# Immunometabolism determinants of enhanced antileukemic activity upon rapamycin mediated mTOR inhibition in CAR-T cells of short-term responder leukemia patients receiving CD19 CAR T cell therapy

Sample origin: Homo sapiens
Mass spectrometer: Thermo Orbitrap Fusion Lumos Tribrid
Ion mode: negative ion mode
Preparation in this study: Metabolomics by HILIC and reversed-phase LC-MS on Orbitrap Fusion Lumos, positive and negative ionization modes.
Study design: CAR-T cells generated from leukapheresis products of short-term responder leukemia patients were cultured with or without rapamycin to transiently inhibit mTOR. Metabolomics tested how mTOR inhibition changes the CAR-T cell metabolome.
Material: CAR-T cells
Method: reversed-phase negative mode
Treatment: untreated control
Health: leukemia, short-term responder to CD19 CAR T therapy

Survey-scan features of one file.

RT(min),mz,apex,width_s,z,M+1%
11.61,193.051,8.5e4,8,-,-
11.61,281.139,8.0e4,7,-,-
11.63,223.095,4.7e5,5,-,-
11.63,139.113,1.1e5,4,-,-
11.63,241.039,1.0e5,3,-,-
11.63,183.103,9.3e4,7,-,-
11.66,168.989,3.5e5,59,-,-
11.66,371.171,8.6e4,68,-,-
11.67,211.000,6.1e5,36,-,-
11.67,191.108,2.8e5,5,-,-
11.67,429.000,7.3e4,10,-,-
11.68,118.927,8.1e4,27,-,-
11.69,273.097,1.6e5,5,-,-
11.69,253.108,1.1e5,5,-,-
11.69,192.992,8.4e4,13,-,-
11.71,257.004,4.5e5,139,-,-
11.72,193.009,2.7e5,37,-,-
11.72,271.020,2.6e5,149,-,-
11.72,341.197,1.6e5,89,-,-
11.72,313.032,1.5e5,98,-,-
11.73,350.013,2.4e5,6,-,-
11.73,159.103,1.7e5,6,-,-
11.74,173.003,2.2e5,73,-,-
11.74,345.155,1.5e5,54,-,-
11.74,135.006,1.4e5,56,-,-
11.74,289.166,1.3e5,5,-,-
11.74,339.984,1.2e5,4,-,-
11.74,399.995,7.8e4,2,-,-
11.74,329.955,7.4e4,2,-,-
11.74,445.208,7.2e4,10,-,-
11.77,187.019,1.6e5,56,-,-
11.77,299.150,1.4e5,111,-,-
11.79,199.000,1.4e5,33,-,-
11.79,256.155,8.7e4,5,-,-
11.80,257.139,5.0e5,6,1,14
11.80,245.176,7.6e4,10,-,-
11.81,223.020,3.5e5,84,-,-
11.81,236.096,2.0e5,16,-,-
11.82,259.155,3.0e5,7,-,-
11.82,279.123,2.6e5,4,-,-
11.82,203.111,2.2e5,41,-,-
11.82,118.927,8.8e4,8,-,-
11.83,254.176,4.4e5,5,1,16
11.83,239.092,2.2e5,14,-,-
11.83,296.148,1.8e5,4,-,-
11.83,295.119,8.8e4,5,-,-
11.83,239.129,8.7e4,9,-,-
11.83,246.983,8.2e4,22,-,-
11.83,221.082,7.2e4,5,-,-
11.84,203.014,1.4e5,76,-,-
11.86,403.197,1.6e5,68,-,-
11.86,183.007,8.2e4,74,-,-
11.87,272.187,1.1e5,4,-,-
11.89,341.161,1.6e5,7,-,-
11.90,159.007,1.3e5,117,-,-
11.90,213.016,1.2e5,60,-,-
11.90,283.118,1.0e5,49,-,-
11.90,367.175,8.6e4,29,-,-
11.90,347.171,7.8e4,76,-,-
11.90,221.004,2.9e5,121,-,-
11.90,118.927,9.3e4,5,-,-
11.91,465.234,9.5e4,67,-,-
11.92,311.150,2.4e5,7,-,-
11.92,113.061,7.7e4,67,-,-
11.92,236.979,7.2e4,6,-,-
11.93,295.155,3.5e5,5,-,-
11.93,313.166,2.1e5,77,-,-
11.93,238.085,1.8e5,5,-,-
11.93,283.155,1.5e5,50,-,-
11.93,259.137,8.4e4,42,-,-
11.93,163.897,7.8e4,103,-,-
11.94,118.927,9.7e4,5,-,-
11.95,265.030,1.1e5,65,-,-
11.96,243.007,3.7e5,42,-,-
11.96,142.993,2.3e5,116,-,-
11.96,261.153,2.1e5,48,-,-
11.96,195.007,1.1e5,75,-,-
11.97,167.071,1.3e5,7,-,-
11.97,309.171,8.6e4,3,-,-
11.97,195.103,8.4e4,3,-,-
11.98,272.980,1.3e5,51,-,-
11.98,181.974,8.8e4,3,-,-
11.98,329.026,8.2e4,52,-,-
11.98,233.155,7.4e4,172,-,-
11.99,211.098,2.9e5,8,-,-
11.99,200.998,2.7e5,72,-,-
11.99,245.023,1.1e5,53,-,-
11.99,449.239,1.0e5,76,-,-
11.99,187.134,9.0e4,22,-,-
11.99,310.931,8.5e4,166,-,-
11.99,485.026,8.4e4,6,-,-
11.99,444.995,7.3e4,11,-,-
12.00,231.006,4.9e5,19,-,-
12.00,237.036,1.8e5,54,-,-
12.00,531.010,8.9e4,20,-,-
12.00,265.851,8.6e4,10,-,-
12.01,459.224,8.4e4,21,-,-
12.01,497.026,7.7e4,8,-,-
12.02,375.202,9.1e4,70,-,-
12.03,208.984,4.8e5,18,-,-
